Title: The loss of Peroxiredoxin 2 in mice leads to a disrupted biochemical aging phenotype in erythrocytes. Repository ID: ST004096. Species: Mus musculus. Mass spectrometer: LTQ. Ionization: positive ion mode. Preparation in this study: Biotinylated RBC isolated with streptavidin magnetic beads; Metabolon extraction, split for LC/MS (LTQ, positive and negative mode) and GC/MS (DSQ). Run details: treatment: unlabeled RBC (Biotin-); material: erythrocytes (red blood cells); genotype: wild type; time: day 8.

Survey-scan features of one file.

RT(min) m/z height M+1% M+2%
3.68 140.2 9.5e3 - -
3.71 176.1 3.6e4 - -
3.71 319.0 2.3e4 - -
3.71 393.0 1.4e4 - -
3.71 520.1 9.9e3 - -
3.71 401.3 6.2e4 17 16
3.71 411.7 1.0e4 - -
3.71 400.1 8.5e3 - -
3.72 408.4 4.9e4 - -
3.72 399.5 1.1e4 - -
3.73 411.0 1.0e4 - -
3.73 323.3 1.5e4 - -
3.73 407.3 1.3e4 - -
3.74 439.3 1.1e4 - -
3.75 143.2 2.4e4 - -
3.75 385.2 9.7e3 - -
3.76 359.2 8.2e3 - -
3.76 240.1 4.5e4 - -
3.76 257.0 1.9e4 - -
3.77 423.3 4.7e4 - -
3.77 321.1 3.0e4 - -
3.77 423.9 2.5e4 - -
3.77 121.1 1.9e4 - -
3.77 411.4 1.2e4 - -
3.77 264.1 1.2e4 - -
3.77 432.2 8.1e3 - -
3.78 430.3 4.5e4 - -
3.78 421.6 1.2e4 - -
3.78 466.0 7.9e3 35 -
3.78 345.1 7.7e3 - -
3.78 168.1 5.3e4 - -
3.78 330.1 2.0e4 - -
3.78 365.1 7.6e3 - -
3.79 101.1 5.4e4 - -
3.80 163.1 3.4e4 - -
3.80 132.2 2.2e4 - -
3.80 118.2 2.0e4 - -
3.80 461.9 9.6e3 - -
3.81 378.0 2.5e4 - -
3.81 377.1 1.9e4 - -
3.81 384.3 8.0e3 - -
3.81 319.0 2.3e4 - -
3.81 133.1 2.2e4 - -
3.81 379.2 1.3e4 25 -
3.81 376.2 1.2e4 - -
3.81 437.0 9.7e3 - -
3.81 843.2 8.9e3 35 -
3.82 445.2 4.5e4 27 -
3.82 254.0 2.3e4 - -
3.82 390.2 1.2e4 - -
3.82 446.9 7.8e3 - -
3.82 357.1 7.8e3 - -
3.83 452.3 3.9e4 24 -
3.83 359.5 9.8e3 - -
3.84 443.9 1.2e4 - -
3.84 341.1 8.3e3 - -
3.85 458.1 1.2e4 - -
3.86 718.8 3.4e4 34 9
3.86 730.0 1.0e4 32 -
3.86 108.2 8.0e3 - -
3.86 160.2 2.8e4 - -
3.86 462.1 7.9e3 - -
3.87 467.3 5.7e4 15 -
3.87 346.1 1.2e4 - -
3.88 474.3 3.8e4 23 -
3.88 228.0 2.5e4 - -
3.88 476.6 1.0e4 - -
3.88 142.2 8.8e3 - -
3.89 394.4 1.8e4 - -
3.89 319.1 1.5e4 - -
3.90 413.2 9.5e3 - -
3.91 306.1 9.8e3 - -
3.92 211.1 3.7e4 - -
3.92 242.1 3.4e4 - -
3.92 178.1 3.0e4 - -
3.92 125.2 1.3e4 - -
3.92 305.1 1.3e4 - -
3.92 489.4 6.8e4 10 -
3.92 491.9 1.3e4 - -
3.93 496.2 2.5e4 - -
3.93 244.1 2.0e4 - -
3.93 311.2 1.7e4 - -
3.93 388.1 8.8e3 - -
3.93 537.7 8.3e3 40 -
3.94 310.1 4.0e4 - -
3.94 119.1 1.8e4 - -
3.94 356.0 9.2e3 - -
3.94 403.3 8.1e3 - -
3.94 321.1 1.9e4 - -
3.94 319.1 1.8e4 - -
3.94 326.2 1.5e4 - -
3.94 385.3 9.3e3 - -
3.95 320.0 2.4e4 - -
3.95 434.1 1.2e4 - -
3.96 191.1 2.2e4 - -
3.96 371.1 7.6e3 - -
3.97 169.1 7.0e4 - -
3.97 190.1 6.7e4 - -
3.97 511.3 6.2e4 - -
3.97 172.3 5.6e4 - -
3.97 221.9 5.1e4 - -
3.97 502.7 8.7e3 38 -
3.97 514.1 7.9e3 - -
3.97 471.1 5.3e4 29 10
3.97 518.3 3.9e4 - -
3.97 227.1 3.5e4 - -
3.97 366.1 8.8e3 - -
3.98 218.0 5.5e4 - -
3.98 519.0 1.6e4 43 30
3.99 398.9 7.9e3 - -
3.99 334.1 1.1e4 - -
4.00 333.1 1.2e4 - -
4.00 535.7 1.1e4 - -
4.00 561.9 7.6e3 - -
4.01 533.3 5.8e4 - -
4.01 534.0 2.7e4 22 -
4.02 164.1 5.0e4 - -
4.02 540.4 3.1e4 - -
4.02 535.9 1.2e4 - -
4.02 476.3 1.0e4 - -
4.02 475.4 9.2e3 - -
4.02 312.2 2.4e4 - -
4.02 475.9 2.0e4 - -
4.02 540.2 1.2e4 - -
4.02 156.2 9.2e3 - -
4.02 446.0 8.1e3 - -
4.04 321.5 8.8e3 - -
4.04 547.6 8.2e3 56 -
4.04 387.0 7.7e3 - -
4.05 546.8 1.2e4 - -
4.05 562.3 3.7e4 16 13
4.05 321.0 1.2e4 - -
4.06 353.2 8.3e3 - -
4.07 254.1 3.0e4 - -
4.07 148.3 2.9e4 - -
4.07 474.7 1.1e4 - -
4.07 336.3 1.0e4 - -
4.07 268.1 2.6e4 - -
4.07 277.1 9.7e3 - -
4.07 411.8 9.7e3 - -
4.08 478.3 7.1e4 11 -
4.08 149.0 6.9e4 - -
4.08 323.5 2.4e4 - -
4.08 568.8 9.0e3 - -
4.08 570.3 7.6e3 - -
4.09 584.4 2.0e4 - -
4.09 579.9 9.5e3 - -
4.09 569.3 9.0e3 - -
4.10 333.2 1.1e4 - -
4.10 343.2 7.9e3 - -
4.10 450.1 7.8e3 - -
4.10 356.1 4.6e4 25 25
4.10 155.1 3.1e4 - -
4.10 332.2 2.9e4 - -
4.10 390.3 1.0e4 - -
4.11 165.0 4.1e4 - -
4.11 601.9 1.4e4 - -
4.11 359.2 9.6e3 - -
4.12 600.0 6.3e4 - -
4.12 606.4 2.4e4 36 -
4.12 590.7 1.1e4 - -
4.12 154.2 1.1e4 - -
4.12 414.2 8.8e3 - -
4.12 431.6 8.2e3 - -
4.13 328.1 1.2e4 - -
4.13 387.2 7.8e3 - -
4.14 270.0 3.3e4 - -
4.14 369.2 1.1e4 - -
4.15 420.2 1.9e4 39 -
4.15 612.8 1.6e4 - -
4.15 628.4 1.1e4 - -
4.15 613.5 1.0e4 - -
4.15 946.3 2.6e4 - -
4.15 313.0 2.2e4 - -
4.15 323.2 1.3e4 - -
4.15 326.2 1.3e4 - -
4.15 368.2 1.2e4 - -
4.15 812.2 9.2e3 - -
4.15 373.2 9.0e3 - -
4.16 307.1 1.2e4 - -
4.16 362.2 7.9e3 - -
4.17 249.1 1.6e4 - -
4.18 404.2 1.2e4 - -
4.18 410.9 8.7e3 - -
4.18 255.0 4.6e4 - -
4.18 435.0 4.0e4 24 -
4.18 405.4 3.3e4 22 -
4.18 226.1 2.7e4 - -
4.18 634.9 2.5e4 47 20
4.18 650.5 1.3e4 - -
4.18 646.4 9.8e3 - -
4.19 194.2 5.0e4 - -
4.19 390.1 4.6e4 - -
4.19 315.2 2.3e4 - -
4.19 253.2 1.9e4 - -
4.19 282.1 1.1e4 - -
4.19 345.2 9.0e3 - -
4.19 399.2 8.3e3 - -
4.19 458.0 7.7e3 - -
4.20 389.1 2.3e4 - -
4.20 298.1 1.8e4 - -
4.20 344.1 1.3e4 - -
4.20 392.1 3.8e4 - -
4.20 590.4 1.9e4 - -
4.20 444.3 1.7e4 - -
4.20 113.1 1.3e4 - -
4.20 375.1 1.3e4 - -
4.20 415.3 1.2e4 - -
4.20 667.4 1.1e4 - -
4.20 374.0 8.0e3 - -
4.20 428.2 7.9e3 - -
4.20 502.0 7.7e3 - -
4.21 449.8 6.8e4 - -
4.21 665.3 6.4e4 - -
4.21 593.0 3.8e4 47 -
4.21 451.4 1.7e4 - -
4.21 672.0 1.4e4 65 -
4.21 454.2 1.3e4 - -
4.21 438.2 9.4e3 - -
4.21 412.1 8.9e3 - -
4.21 448.1 8.1e3 - -
4.22 373.1 1.6e4 - -
4.22 454.6 1.4e4 - -
4.22 650.2 1.2e4 57 22
4.22 630.2 9.1e3 55 -
4.22 599.5 7.7e3 - -
4.22 376.1 1.1e4 - -
4.22 409.2 7.9e3 - -
4.23 670.5 1.0e4 - -
4.24 466.0 3.0e4 28 -
4.24 469.0 1.1e4 - -
4.24 459.7 9.7e3 - -
4.24 453.4 1.1e4 - -
4.25 321.3 8.3e3 - -
4.26 480.6 2.3e4 - -
4.26 138.2 1.3e4 - -
4.26 462.1 1.1e4 - -
4.26 477.9 7.8e3 - -
4.27 710.1 4.8e4 - -
4.27 473.5 1.7e4 33 -
4.27 701.0 1.4e4 47 -
4.27 483.7 1.3e4 - -
4.27 337.1 1.2e4 - -
4.27 689.3 9.4e3 - -
4.27 712.1 8.5e3 - -
4.27 481.2 8.4e3 - -
4.27 174.2 4.8e4 - -
4.27 264.1 1.6e4 - -
4.27 411.4 1.3e4 - -
4.27 310.1 1.3e4 - -
4.27 341.3 1.0e4 - -
4.28 157.1 3.8e4 - -
4.28 495.8 2.5e4 - -
4.28 355.1 2.3e4 - -
4.28 387.8 9.8e3 - -
4.28 723.4 9.4e3 - -
4.28 521.2 7.8e3 - -
4.29 731.5 4.2e4 - -
4.29 488.1 3.1e4 - -
4.29 226.1 2.6e4 - -
4.29 372.2 2.2e4 - -
4.29 389.1 1.6e4 - -
4.29 722.8 1.5e4 31 -
4.29 476.4 1.1e4 42 -
4.29 495.1 4.5e4 - -
4.29 482.2 2.1e4 - -
4.29 498.3 1.3e4 - -
4.29 359.2 1.1e4 - -
4.29 476.6 9.5e3 - -
4.29 733.5 8.1e3 - -
4.31 407.4 1.7e4 - -
4.31 416.3 1.0e4 - -
4.31 374.6 8.3e3 - -
4.31 510.1 6.0e4 - -
4.31 753.5 4.4e4 22 -
4.31 502.5 3.9e4 - -
4.31 497.1 2.6e4 - -
4.31 491.3 2.3e4 - -
4.31 513.1 1.2e4 - -
4.31 504.4 9.8e3 - -
4.31 317.7 8.9e3 - -
4.31 745.4 8.8e3 25 -
4.33 422.2 1.6e4 - -
4.33 345.2 1.1e4 - -
4.33 507.1 8.7e3 - -
4.33 423.3 7.9e3 - -
4.33 517.3 4.6e4 25 -
4.33 775.5 3.6e4 48 -
4.33 511.8 3.6e4 21 -
4.33 527.7 2.0e4 - -
4.33 506.1 1.2e4 - -
4.34 528.3 1.5e4 - -
4.34 117.2 1.3e4 - -
4.35 320.1 1.0e4 - -
4.36 539.4 4.2e4 25 -
4.36 532.8 2.6e4 - -
4.36 797.6 2.1e4 - -
4.36 542.3 1.7e4 30 -
4.36 526.3 1.7e4 - -
4.36 362.0 1.3e4 - -
4.36 521.1 1.3e4 - -
4.36 363.1 1.0e4 - -
4.36 404.6 8.2e3 - -
4.36 532.1 3.0e4 - -
4.37 541.1 2.9e4 - -
4.37 554.6 2.1e4 - -
4.37 361.3 8.0e3 - -
4.38 554.1 5.1e4 - -
4.38 546.9 4.7e4 21 14
4.38 448.2 2.4e4 44 -
4.38 535.6 2.0e4 - -
4.38 819.6 1.7e4 - -
4.38 530.2 8.7e3 - -
4.38 263.1 1.3e4 - -
4.39 664.2 8.6e3 50 -
4.40 561.4 4.7e4 - -
4.40 568.6 3.9e4 37 -
4.40 555.8 3.2e4 48 -
4.40 572.0 1.8e4 - -
4.41 412.0 1.0e4 - -
4.41 619.2 9.4e3 - -
4.41 576.1 3.1e4 - -
4.41 570.3 2.1e4 - -
4.41 388.1 1.2e4 - -
4.41 156.2 1.0e4 - -
4.41 336.0 8.7e3 - -
4.41 586.3 7.7e3 - -
4.41 575.5 7.7e3 - -
4.42 382.1 4.0e4 - -
4.42 387.2 2.3e4 - -
4.42 383.2 2.2e4 - -
4.42 344.2 1.3e4 - -
4.42 564.5 1.2e4 45 -
4.42 322.2 1.2e4 - -
4.42 576.8 9.0e3 - -
4.42 349.1 8.9e3 - -
4.42 604.3 7.7e3 - -
4.43 338.1 3.6e4 33 -
4.43 281.1 2.8e4 - -
4.43 579.2 1.4e4 49 -
4.43 381.5 1.3e4 - -
4.43 142.2 9.7e3 - -
4.43 590.8 2.2e4 46 -
4.43 585.1 1.9e4 - -
4.43 598.0 1.5e4 - -
4.43 454.2 1.4e4 - -
4.43 346.2 1.1e4 - -
4.44 231.0 5.2e4 - -
4.45 611.7 3.5e4 - -
4.45 612.8 2.8e4 22 26
4.45 605.4 1.7e4 - -
4.45 465.1 1.6e4 - -
4.45 411.7 1.4e4 - -
4.45 408.6 1.3e4 - -
4.45 466.1 1.3e4 - -
4.45 358.2 9.2e3 - -
4.45 594.3 7.7e3 - -
4.46 426.2 5.8e4 22 -
4.46 177.0 5.3e4 - -
4.46 353.4 8.9e3 - -
4.46 593.8 8.8e3 - -
4.46 615.8 8.2e3 - -
4.46 456.3 2.1e4 28 -
4.46 504.1 1.9e4 - -
4.46 431.3 1.9e4 - -
4.46 621.3 1.1e4 - -
4.46 414.3 1.0e4 - -
4.46 534.2 8.5e3 56 -
4.46 350.2 7.9e3 - -
4.46 608.2 7.7e3 - -
4.47 625.8 5.5e4 44 15
4.47 620.1 1.7e4 - -
4.47 630.4 7.9e3 - -
4.48 634.9 1.9e4 49 -
4.48 390.4 1.8e4 - -
4.49 640.6 5.0e4 25 -
4.49 192.0 3.3e4 - -
4.49 225.1 2.6e4 - -
4.49 485.0 1.9e4 - -
4.49 629.0 1.3e4 - -
4.49 476.1 1.0e4 - -
4.49 813.2 8.3e3 - -
4.49 470.2 3.8e4 25 -
4.49 220.0 3.7e4 - -
4.49 475.3 1.8e4 - -
4.49 656.6 1.1e4 - -
4.49 486.2 1.1e4 - -
4.50 655.2 3.7e4 - -
4.50 409.2 1.4e4 - -
4.50 405.0 1.3e4 - -
4.50 408.1 1.0e4 - -
4.50 406.4 9.4e3 - -
4.51 404.0 1.6e4 - -
4.51 508.1 1.3e4 - -
4.51 496.0 9.6e3 - -
4.52 504.0 2.1e4 49 -
4.52 489.9 1.0e4 - -
4.52 671.5 9.7e3 - -
4.52 674.5 7.9e3 - -
4.52 323.3 1.9e4 - -
